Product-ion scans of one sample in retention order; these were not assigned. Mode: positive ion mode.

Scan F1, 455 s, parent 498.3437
104.081,85  105.068,31  184.042,329  185.029,116  186.042,41  478.312,35
479.375,999  480.315,624

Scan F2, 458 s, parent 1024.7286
478.372,137  496.371,857  510.400,58  511.429,144  528.599,35  529.437,999
543.454,71  599.459,292  632.525,332  965.698,23

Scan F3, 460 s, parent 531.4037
104.107,400  105.110,124  184.073,999  185.077,338  186.077,220  512.391,45
513.394,93  531.405,163

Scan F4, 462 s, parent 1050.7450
104.107,578  184.073,999  185.077,37  258.110,34  504.345,93  511.389,94
522.356,460  523.358,111  529.399,472  530.402,97

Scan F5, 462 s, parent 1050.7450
504.372,152  511.403,159  522.377,945  523.334,30  529.347,999  536.375,65
543.406,64  625.464,314  631.786,28  632.499,307

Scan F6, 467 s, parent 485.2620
146.941,183  339.280,133  340.233,20  359.249,14  361.240,63  362.270,9
441.323,43  467.450,36  485.260,999

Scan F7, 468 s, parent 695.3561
184.109,123  227.278,76  295.031,155  307.272,104  308.366,70  551.354,104
592.345,87  638.075,82  676.245,999  678.591,134

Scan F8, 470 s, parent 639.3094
337.023,35  338.027,31  393.086,50  394.089,87  395.091,72  526.183,158
527.185,317  582.245,275  583.248,999  639.311,155

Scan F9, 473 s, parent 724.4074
517.937,43  637.379,254  638.345,999  664.475,70  665.549,58  666.201,37
698.937,47  706.204,134  706.995,35  707.651,91

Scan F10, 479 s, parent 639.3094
337.024,29  339.027,27  393.086,34  394.089,81  395.092,75  526.183,145
527.185,311  582.245,207  583.248,999  639.311,141

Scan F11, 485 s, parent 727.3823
184.073,30  283.112,33  313.119,64  369.182,375  525.164,36  557.205,208
613.268,816  614.273,92  669.331,999  670.334,126

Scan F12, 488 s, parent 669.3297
181.026,169  245.094,74  283.109,114  313.120,290  369.182,999  383.198,35
501.143,38  557.206,550  613.268,957  669.331,468

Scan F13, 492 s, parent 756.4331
635.281,55  653.171,31  669.343,999  696.414,44  698.404,41  703.348,34
738.601,74  739.533,38  747.286,416  748.127,35

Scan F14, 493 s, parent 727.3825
122.895,44  348.861,42  349.093,42  369.182,258  393.852,40  557.202,179
613.267,685  669.331,999  715.342,44  727.375,61

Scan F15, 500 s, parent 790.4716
591.466,358  605.657,227  687.107,322  705.256,188  708.133,140  730.318,277
732.373,200  772.481,434  773.649,999  790.477,617

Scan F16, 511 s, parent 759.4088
164.920,46  184.073,156  189.031,41  241.062,102  245.093,161  283.262,62
284.266,47  401.208,999  677.403,28  701.355,119

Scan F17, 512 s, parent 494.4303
104.044,226  180.966,177  240.091,257  277.209,267  295.166,339  309.237,372
325.263,133  436.313,113  476.272,999  477.297,147

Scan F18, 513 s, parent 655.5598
104.992,96  301.140,121  301.211,999  373.164,24  375.183,118  377.197,76
573.415,85

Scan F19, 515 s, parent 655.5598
301.118,999  374.158,67  375.148,498  377.164,284  573.382,416  595.265,75
597.413,228  599.374,213  637.376,240  638.468,196

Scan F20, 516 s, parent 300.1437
240.126,461  241.250,254  243.129,124  258.996,195  264.130,115  265.260,106
268.202,92  271.318,111  282.235,691  283.208,999

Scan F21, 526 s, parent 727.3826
327.171,999  328.249,267  641.370,111  642.237,92  645.177,171  666.225,91
667.340,255  669.299,513  691.337,158  709.558,325

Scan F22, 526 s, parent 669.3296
181.026,184  245.094,80  283.109,124  313.120,312  369.182,999  383.198,36
501.144,45  557.206,558  613.268,973  669.331,443

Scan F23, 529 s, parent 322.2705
321.080,5  321.115,6  321.165,28  321.210,833  321.290,5  322.172,8
322.214,185  322.271,999  322.352,7

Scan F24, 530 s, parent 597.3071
301.242,36  455.180,72  497.405,57  515.288,81  537.310,58  539.339,139
561.280,104  578.436,391  579.385,999  580.164,63

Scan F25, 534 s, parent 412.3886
125.008,78  171.004,73  189.016,315  211.102,72  301.140,999  327.227,968
328.081,137  369.127,89  370.129,179  403.849,72

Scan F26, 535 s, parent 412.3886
301.070,999  327.176,494  352.336,81  353.194,76  354.292,102  369.927,73
371.085,125  376.243,73  394.200,453  395.266,335

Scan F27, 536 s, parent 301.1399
283.300,999  284.294,362

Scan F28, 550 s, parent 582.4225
283.216,279  353.160,38  354.297,57  523.228,38  524.350,697  525.296,53
526.319,249  527.236,51  564.765,135  565.393,999

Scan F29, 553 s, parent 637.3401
165.031,145  229.099,25  239.083,20  241.062,73  297.125,119  353.187,959
525.218,247  581.280,999  637.341,954

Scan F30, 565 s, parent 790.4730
591.317,118  605.625,102  708.295,54  709.214,57  730.240,64  731.429,76
732.472,144  733.366,48  772.502,999  773.622,658

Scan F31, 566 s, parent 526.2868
104.107,61  133.086,37  167.979,242  184.073,166  185.077,52  185.990,32
186.077,28  465.234,999  483.244,47  526.287,536

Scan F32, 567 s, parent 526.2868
168.067,35  184.069,30  327.251,158  465.233,999  466.140,36  482.380,43
507.400,22  508.432,227  509.375,366

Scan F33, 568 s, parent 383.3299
163.108,84  171.165,90  177.107,51  229.197,69  271.301,112  285.237,79
301.191,82  323.106,204  365.277,999  366.345,138

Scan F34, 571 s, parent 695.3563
128.954,55  133.086,145  164.920,65  171.138,65  184.073,57  227.199,71
307.263,53  309.278,999  446.494,43  637.302,229

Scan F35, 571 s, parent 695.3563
575.428,158  610.291,215  613.109,389  635.237,349  636.521,179  637.340,999
663.857,207  676.663,164  677.458,606  678.516,276

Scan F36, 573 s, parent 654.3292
99.026,33  329.096,94  330.100,82  409.062,101  410.066,87  541.156,154
542.160,487  597.218,154  598.222,999  637.302,37

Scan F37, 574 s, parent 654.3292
541.185,21  542.140,55  597.228,131  598.222,627  637.308,999

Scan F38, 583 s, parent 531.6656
104.107,308  105.110,68  119.085,49  128.954,44  291.231,44  471.273,90
471.328,45  472.287,999  495.423,59  513.430,73

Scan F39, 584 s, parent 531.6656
447.293,142  449.225,86  471.282,412  472.276,999  473.360,279  477.489,103
495.457,475  513.435,889  514.341,220  515.354,139

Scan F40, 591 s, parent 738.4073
191.143,20  213.125,116  530.262,9  532.280,6  548.273,218  738.408,999

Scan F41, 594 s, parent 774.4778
562.622,137  689.256,254  692.376,248  714.395,310  715.582,175  716.493,266
717.411,131  730.811,201  756.493,313  757.569,999

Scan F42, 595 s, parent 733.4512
548.346,145  648.210,134  651.313,219  660.291,148  673.239,339  675.313,323
689.144,162  715.338,270  716.430,999  725.121,242

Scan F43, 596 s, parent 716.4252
191.051,101  207.064,572  285.128,90  410.108,999  503.287,77  548.043,559
604.294,135  658.380,81  660.183,364  699.511,167

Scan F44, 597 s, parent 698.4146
191.062,44  452.138,196  508.199,317  586.275,103  642.284,999  680.595,27
681.467,59

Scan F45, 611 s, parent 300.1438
137.163,55  184.883,69  196.042,69  240.024,442  244.088,152  258.252,50
258.971,269  263.955,96  282.086,474  283.299,999

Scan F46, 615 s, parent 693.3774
104.106,87  128.953,91  164.919,89  184.073,154  283.261,91  611.396,170
635.323,65  674.371,286  675.375,151  693.387,999

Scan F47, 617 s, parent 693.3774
573.382,290  595.503,217  608.440,240  611.421,292  633.503,719  634.337,240
635.435,999  674.397,412  675.539,762  676.575,648

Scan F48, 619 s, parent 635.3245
215.178,22  219.192,36  241.191,88  271.188,63  335.221,24  467.099,43
523.208,263  579.262,999  617.425,29  618.447,114

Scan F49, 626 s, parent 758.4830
149.045,30  184.073,999  219.172,24  221.084,44  281.050,82  283.260,25
341.015,59  355.069,33  359.031,26  758.487,31

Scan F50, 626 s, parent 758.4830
184.104,786  281.125,565  429.076,278  503.238,593  698.721,393  699.846,999
700.619,334  731.210,242  740.526,431  741.453,473

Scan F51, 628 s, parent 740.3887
309.303,215  548.250,174  549.302,598  550.278,999  680.614,68  681.541,129
682.558,68  696.739,30  722.722,63  723.629,465

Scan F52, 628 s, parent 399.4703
129.080,73  199.037,154  255.188,284  273.214,76  299.131,880  311.291,493
341.234,55  353.308,106  358.432,999  381.336,391

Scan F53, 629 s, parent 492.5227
114.980,47  132.006,162  132.990,23  156.006,111  173.033,999  434.470,112
492.524,30

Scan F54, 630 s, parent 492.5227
114.953,92  131.953,108  156.003,117  173.011,999  173.931,30  433.466,62
434.455,363  474.411,52

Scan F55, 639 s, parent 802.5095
717.533,999  719.736,299  720.511,683  741.420,340  742.408,536  743.515,513
744.411,483  783.713,572  784.703,549  785.745,698

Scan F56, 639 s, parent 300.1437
108.986,634  153.116,498  154.111,471  199.115,999  229.219,378  240.070,417
242.011,536  258.996,404  264.115,255  283.261,884

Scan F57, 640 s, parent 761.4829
203.112,52  219.145,999  576.355,29  632.449,58  688.255,134  743.621,74
744.468,191

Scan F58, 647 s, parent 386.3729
254.184,142  255.217,164  326.079,377  327.118,299  331.247,115  341.322,121
344.082,145  345.277,111  368.382,999  369.334,469

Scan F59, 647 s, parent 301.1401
300.994,7  301.060,7  301.144,999  301.203,5  301.217,5  301.247,6

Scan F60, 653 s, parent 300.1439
107.987,131  160.141,77  185.179,182  216.043,123  222.273,89  239.976,500
242.099,232  258.152,167  268.280,113  283.177,999

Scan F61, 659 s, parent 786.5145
128.954,51  164.920,59  184.073,999  219.174,162  310.282,33  311.294,84
327.194,61  328.198,45  350.171,145  469.534,31

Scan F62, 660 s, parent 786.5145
184.079,135  327.290,127  350.160,522  568.337,813  701.289,190  704.517,104
726.346,121  728.447,142  768.515,999  769.606,330

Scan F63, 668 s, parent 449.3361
141.180,140  291.128,187  364.938,146  366.967,194  389.070,381  391.090,268
403.307,237  413.202,195  431.372,999  432.184,350

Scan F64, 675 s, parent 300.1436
159.144,226  187.917,111  240.179,165  241.106,121  254.218,222  257.111,151
258.724,365  265.199,239  282.309,999  284.199,151

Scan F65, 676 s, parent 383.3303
157.163,149  247.264,174  253.223,118  271.238,98  322.383,84  323.214,144
325.110,151  327.226,107  365.297,999  366.329,137

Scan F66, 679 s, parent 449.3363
351.281,114  389.059,177  389.811,108  391.037,274  393.149,319  406.112,113
413.470,229  431.220,999  432.217,122  449.340,617

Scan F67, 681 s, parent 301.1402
245.079,6  301.144,999

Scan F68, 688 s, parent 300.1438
114.115,220  184.107,204  199.028,509  215.086,357  217.092,348  239.956,443
241.122,377  264.186,551  271.942,297  280.947,999

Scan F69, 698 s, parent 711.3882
133.085,172  353.187,253  383.197,170  391.107,201  447.168,800  457.232,232
458.235,355  626.419,215  653.336,999  654.340,215

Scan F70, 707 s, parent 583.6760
501.082,671  507.266,300  509.163,291  523.408,999  524.271,228  525.365,991
527.075,402  547.087,239  565.431,952  566.501,636

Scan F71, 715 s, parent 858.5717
773.351,441  776.161,737  777.450,344  798.149,363  798.831,561  799.668,381
802.521,643  840.519,388  841.790,331  858.561,999

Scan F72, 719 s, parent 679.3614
309.226,62  380.320,53  455.457,33  536.410,165  597.802,130  621.154,72
635.198,55  639.908,90  661.566,257  662.597,999

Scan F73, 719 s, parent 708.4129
184.138,46  370.368,48  621.380,547  622.363,999  623.519,68  649.228,90
678.615,73  689.751,182  690.835,159  691.688,149

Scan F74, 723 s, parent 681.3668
462.954,46  500.522,97  621.400,315  622.424,999  625.262,154  639.324,385
651.243,61  663.619,66  671.997,76  673.143,210

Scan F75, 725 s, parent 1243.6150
433.304,20  509.167,31  510.293,20  566.311,37  621.360,594  622.340,999
623.365,470

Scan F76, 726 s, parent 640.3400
388.230,47  433.221,104  434.187,119  527.291,22  583.383,55  584.242,253
622.807,84  623.434,999

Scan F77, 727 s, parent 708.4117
384.223,43  590.560,45  592.719,59  621.294,310  622.391,999  647.955,118
648.767,50  672.535,48  690.578,149  691.527,52

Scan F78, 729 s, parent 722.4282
621.512,73  640.581,54  661.612,88  662.539,70  664.237,68  678.998,53
681.284,51  704.866,187  705.604,999  722.433,611

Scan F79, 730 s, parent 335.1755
213.176,40  215.137,63  223.037,225  243.205,528  271.233,306  277.186,93
279.100,999  281.206,74  283.233,40  305.321,55

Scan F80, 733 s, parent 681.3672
251.795,114  500.561,397  501.448,238  519.628,103  538.545,99  599.355,91
621.556,243  622.433,518  663.391,164  672.971,999

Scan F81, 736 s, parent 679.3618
576.963,84  593.912,80  596.992,176  620.513,152  621.419,262  643.100,80
655.764,84  660.720,167  661.531,725  662.565,999

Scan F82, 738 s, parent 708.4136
622.262,173  623.046,372  626.583,416  647.439,172  648.393,195  649.114,207
650.384,404  672.192,251  690.555,355  691.530,999

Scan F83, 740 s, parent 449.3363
337.340,123  364.998,143  366.765,135  389.184,407  390.024,134  391.051,298
413.238,360  421.475,113  431.318,999  433.202,141

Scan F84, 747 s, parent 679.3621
594.235,47  596.935,75  619.326,117  621.445,269  623.471,37  634.595,52
643.661,64  661.328,361  662.462,999  663.113,42

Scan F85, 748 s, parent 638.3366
133.086,144  177.112,51  338.032,36  393.086,54  394.092,77  525.177,99
526.183,341  581.236,112  582.245,999  621.309,93

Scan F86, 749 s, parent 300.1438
198.961,113  226.240,85  239.294,189  240.259,99  243.139,138  253.755,90
258.278,88  264.705,91  282.220,398  283.320,999

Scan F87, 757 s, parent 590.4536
184.168,26  447.176,32  571.743,29  572.617,172  573.419,999

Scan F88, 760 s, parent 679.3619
221.206,31  594.033,32  596.858,99  619.213,162  621.295,116  636.893,32
643.365,44  660.978,150  661.608,695  662.549,999

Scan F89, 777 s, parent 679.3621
335.294,41  336.318,56  594.164,40  596.976,59  619.366,66  621.447,164
633.329,39  643.357,38  661.488,754  662.459,999

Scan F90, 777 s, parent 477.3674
128.953,999  133.086,302  164.920,717  167.994,735  277.216,219  278.217,260
334.861,256  357.148,571  439.152,211  477.372,304

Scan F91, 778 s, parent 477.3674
392.977,91  395.059,108  417.071,175  417.998,152  419.065,157  445.268,97
458.741,86  459.420,400  460.276,999  468.805,130

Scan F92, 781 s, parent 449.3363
309.062,241  366.916,177  389.256,572  391.181,376  393.268,189  413.380,345
431.366,999  432.465,183  433.280,235  440.276,207

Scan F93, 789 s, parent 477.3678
168.030,66  357.173,54  394.849,76  417.172,240  418.829,127  419.432,69
445.327,111  459.290,525  460.247,999  468.896,55

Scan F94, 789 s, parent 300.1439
168.114,87  212.029,122  240.084,456  255.113,81  257.033,175  259.141,153
264.252,78  282.255,532  283.222,999  283.987,160

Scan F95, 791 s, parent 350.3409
111.997,55  115.120,60  143.084,63  144.150,67  171.129,999  196.191,56
210.156,70  218.122,969  292.787,60  332.282,77

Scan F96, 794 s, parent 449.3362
291.103,239  366.937,352  389.177,254  390.461,253  413.336,283  417.348,197
431.311,750  432.209,252  440.174,381  449.342,999

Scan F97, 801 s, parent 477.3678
301.227,73  417.131,183  418.239,76  419.170,140  432.879,86  445.279,123
458.749,114  459.426,452  460.262,999  468.861,85

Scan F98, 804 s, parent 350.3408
143.181,69  144.172,51  168.190,42  171.156,999  182.132,75  196.182,46
218.117,885  280.321,44  332.309,65  333.250,47

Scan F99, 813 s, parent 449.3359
290.161,181  364.002,163  367.036,284  388.706,918  390.030,240  391.002,316
404.920,181  431.261,999  432.378,318  449.333,957

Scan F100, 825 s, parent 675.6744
125.000,25  184.073,999  185.077,286  186.077,120  321.314,23  338.341,58

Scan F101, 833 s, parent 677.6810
184.091,105  304.357,24  338.357,498  339.328,999  340.347,519  659.534,53
661.491,37

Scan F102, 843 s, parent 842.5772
522.398,216  757.538,765  782.666,207  783.696,160  784.555,203  786.791,255
787.489,266  797.901,164  824.626,539  842.577,999

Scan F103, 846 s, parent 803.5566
184.073,45  219.174,999  220.177,701  221.180,161  251.149,22  334.875,21
608.187,22  694.549,23  730.035,21  801.928,22

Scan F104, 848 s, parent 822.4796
300.229,39  386.098,129  518.381,39  548.331,72  604.346,999  762.613,57
763.520,106  766.572,808  804.332,74  805.638,80

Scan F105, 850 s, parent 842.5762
406.091,324  536.700,111  603.604,213  730.489,288  757.672,999  762.718,274
782.462,965  784.370,482  785.497,115  808.957,204

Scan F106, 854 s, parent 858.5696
422.142,220  604.362,249  640.272,999  673.626,124  773.434,129  778.619,225
798.319,143  822.606,304  840.582,248  841.594,147

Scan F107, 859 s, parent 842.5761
602.236,214  649.078,165  702.414,158  755.243,187  757.781,274  782.472,391
783.492,999  798.625,176  814.540,202  824.498,773

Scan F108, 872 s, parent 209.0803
148.978,999  167.024,494  191.011,725

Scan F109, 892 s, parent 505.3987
266.290,68  413.153,94  420.872,58  422.867,59  445.290,179  447.047,170
487.410,345  488.387,323  497.065,999  499.504,89

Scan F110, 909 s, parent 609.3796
104.106,20  133.085,29  184.073,999  185.077,100  309.278,151  310.281,120
471.367,38

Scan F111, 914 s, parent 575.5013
161.102,131  163.072,140  175.171,162  221.227,123  239.228,496  245.223,235
263.183,892  319.242,999  501.511,214  519.458,137

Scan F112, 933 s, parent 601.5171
163.099,69  245.181,66  247.178,61  263.181,249  265.169,335  319.220,307
321.336,77  527.451,145  592.900,90  601.524,999

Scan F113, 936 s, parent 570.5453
135.091,93  137.114,58  149.166,58  225.195,499  254.256,191  271.308,75
272.274,999  328.308,154  514.315,114  553.447,71

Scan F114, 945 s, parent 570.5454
135.102,71  225.193,462  254.255,193  271.290,88  272.301,999  328.294,143
496.504,115  513.248,86  514.210,674  553.453,136

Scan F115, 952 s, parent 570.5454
135.117,38  137.101,25  149.175,24  225.190,195  254.271,86  271.276,35
272.271,408  328.291,59  496.518,62  570.546,999

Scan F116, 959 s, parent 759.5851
149.045,74  184.073,999  185.076,145  281.051,151  341.021,58  415.039,84
416.037,53  514.439,75  521.267,61  576.492,85

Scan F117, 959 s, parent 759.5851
184.085,774  281.099,779  282.041,418  503.197,426  504.197,505  635.454,879
699.488,420  700.497,999  701.577,421  741.674,805

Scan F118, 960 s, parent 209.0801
148.992,999  167.038,501  191.020,774

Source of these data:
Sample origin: Homo sapiens
MS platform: LTQ Velos ETD
Method: LC-MS/MS lipidomics positive mode
Material: blood plasma
Clinical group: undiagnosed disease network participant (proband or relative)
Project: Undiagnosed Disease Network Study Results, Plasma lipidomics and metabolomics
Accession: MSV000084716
